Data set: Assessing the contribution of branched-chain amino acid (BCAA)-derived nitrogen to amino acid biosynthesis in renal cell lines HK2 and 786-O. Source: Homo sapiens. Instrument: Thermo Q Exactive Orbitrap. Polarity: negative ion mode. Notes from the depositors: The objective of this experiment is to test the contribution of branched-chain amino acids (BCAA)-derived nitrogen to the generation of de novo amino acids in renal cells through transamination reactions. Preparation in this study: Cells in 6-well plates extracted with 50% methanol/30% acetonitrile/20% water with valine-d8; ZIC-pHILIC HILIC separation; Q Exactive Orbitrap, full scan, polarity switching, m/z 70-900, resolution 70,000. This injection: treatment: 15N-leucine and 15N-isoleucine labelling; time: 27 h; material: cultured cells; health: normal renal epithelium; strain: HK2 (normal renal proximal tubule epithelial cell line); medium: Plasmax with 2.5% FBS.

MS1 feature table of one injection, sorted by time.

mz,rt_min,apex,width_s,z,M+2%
126.903,6.61,1.2e5,57,-,-
360.010,6.61,9.9e4,30,-,-
304.015,6.61,8.2e4,33,-,-
413.878,6.61,7.1e4,13,-,-
348.875,6.61,7.0e4,15,-,-
483.881,6.61,6.6e4,13,-,-
306.012,6.61,5.9e4,21,-,-
246.056,6.63,9.1e5,70,1,39
128.892,6.63,5.2e5,30,1,97
150.886,6.63,3.6e5,35,-,-
440.871,6.63,3.1e5,16,1,32
132.886,6.63,2.0e5,10,-,-
236.927,6.63,1.9e5,49,-,-
154.880,6.63,1.6e5,25,-,-
233.934,6.63,1.3e5,33,-,-
292.891,6.63,1.2e5,49,-,-
484.878,6.63,1.2e5,13,-,-
212.839,6.63,1.1e5,32,-,-
162.842,6.63,8.7e4,16,-,-
78.959,6.63,8.5e4,26,-,-
562.856,6.63,7.6e4,13,-,-
358.912,6.63,7.4e4,29,-,-
517.851,6.63,7.0e4,11,-,-
311.911,6.65,7.4e5,50,-,-
146.866,6.65,4.5e5,43,-,-
262.783,6.65,7.7e4,21,-,-
264.780,6.65,7.0e4,10,-,-
438.983,6.65,7.0e4,28,-,-
436.889,6.65,6.7e4,25,-,-
204.825,6.68,7.2e4,24,-,-
260.786,6.68,6.6e4,10,-,-
92.931,6.68,5.6e4,14,-,-
99.926,6.70,2.1e5,80,-,-
96.960,6.70,1.6e5,8,-,-
277.930,6.70,1.4e5,41,-,-
178.054,6.70,1.1e5,52,-,-
435.892,6.70,7.9e4,18,-,-
253.941,6.72,2.3e5,48,-,-
115.040,6.72,2.0e5,121,-,-
310.901,6.72,2.0e5,55,-,-
260.917,6.72,1.0e5,40,-,-
302.927,6.72,9.8e4,33,-,-
110.899,6.72,8.5e4,49,-,-
278.937,6.72,8.4e4,26,-,-
355.918,6.72,8.1e4,36,-,-
357.915,6.72,6.7e4,33,-,-
329.922,6.74,7.3e5,48,-,-
254.938,6.74,4.8e5,48,-,-
144.869,6.74,4.4e5,23,-,-
251.945,6.74,3.2e5,46,-,-
199.953,6.74,1.7e5,46,-,-
434.892,6.74,1.4e5,48,-,-
96.967,6.74,1.3e5,43,-,-
76.970,6.74,1.1e5,21,-,-
242.960,6.74,6.0e4,35,-,-
275.934,6.76,1.9e5,43,-,-
276.931,6.80,7.3e5,47,-,-
148.863,6.80,1.6e5,41,-,-
255.938,6.80,6.5e4,30,-,-
285.026,6.80,6.0e4,21,-,-
143.107,6.82,8.8e5,15,-,-
197.957,6.82,3.8e5,46,-,-
245.043,6.82,3.0e5,33,-,-
218.032,6.82,2.1e5,28,-,-
259.920,6.82,1.9e5,44,-,-
247.040,6.82,1.2e5,24,-,-
433.895,6.82,8.6e4,34,-,-
278.928,6.82,8.1e4,43,-,-
258.920,6.84,8.7e5,47,-,-
334.912,6.84,1.3e5,36,-,-
96.959,6.84,1.1e5,5,-,-
319.006,6.86,5.7e5,28,1,-
361.006,6.86,3.5e5,33,1,-
282.033,6.86,3.1e5,29,-,-
179.055,6.86,2.5e5,30,-,-
216.964,6.86,8.4e4,40,-,-
96.973,6.88,1.3e5,26,-,-
137.024,6.88,5.8e4,38,-,-
464.980,6.88,5.6e4,15,-,-
318.009,6.91,1.6e5,25,-,-
406.901,6.91,1.6e5,34,1,-
217.036,6.91,7.3e4,24,-,-
321.003,6.93,2.3e5,26,-,-
215.021,6.93,6.0e4,15,-,-
127.015,6.93,5.6e4,13,-,-
150.889,6.95,1.1e5,52,-,-
235.930,6.95,8.3e4,48,-,-
257.924,6.97,2.5e5,45,-,-
156.043,6.99,1.4e5,14,-,-
128.900,6.99,8.5e4,63,-,-
346.890,7.01,1.6e5,43,-,-
200.951,7.01,1.3e5,45,-,-
108.902,7.03,1.3e5,50,-,-
132.886,7.03,1.2e5,9,-,-
284.032,7.03,6.2e4,28,-,-
143.107,7.05,7.8e5,6,-,-
348.887,7.05,7.6e4,41,-,-
144.969,7.07,7.8e4,11,-,-
140.975,7.09,2.0e5,24,-,-
123.949,7.11,6.5e4,11,-,-
